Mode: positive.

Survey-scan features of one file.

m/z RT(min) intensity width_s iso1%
607.591 15.81 4.1e1 3 -
525.505 15.81 2.6e1 11 -
556.572 15.81 2.5e1 6 -
601.532 15.81 2.4e1 4 -
547.491 15.81 2.3e1 4 -
632.428 15.81 2.2e1 5 -
562.526 15.82 5.6e1 5 -
607.420 15.82 4.4e1 3 -
619.592 15.82 3.4e1 3 -
631.577 15.82 3.4e1 10 -
313.266 15.82 3.4e1 3 -
605.555 15.82 3.1e1 4 -
633.576 15.82 2.9e1 5 -
672.609 15.82 2.9e1 5 -
102.123 15.82 1.6e1 3 -
471.242 15.83 8.6e1 14 -
354.189 15.83 8.2e1 5 22
143.959 15.83 6.7e1 11 -
507.266 15.83 4.5e1 6 -
602.556 15.83 4.4e1 7 -
672.624 15.83 3.2e1 5 -
549.517 15.83 2.6e1 6 -
613.534 15.83 2.4e1 5 -
715.182 15.83 1.9e1 7 -
443.320 15.83 1.6e1 4 -
566.559 15.84 7.5e1 9 -
622.612 15.84 5.9e1 10 -
582.580 15.84 5.5e1 8 48
637.632 15.84 3.7e1 8 -
472.229 15.84 1.9e1 5 -
539.525 15.85 3.1e1 4 -
570.585 15.85 2.1e1 6 -
658.496 15.85 1.8e1 5 -
632.595 15.86 5.0e1 4 -
243.887 15.86 4.8e1 10 -
646.618 15.86 4.4e1 5 -
567.550 15.86 4.1e1 5 -
628.567 15.86 3.5e1 4 -
656.576 15.86 2.8e1 3 -
449.262 15.86 2.4e1 6 -
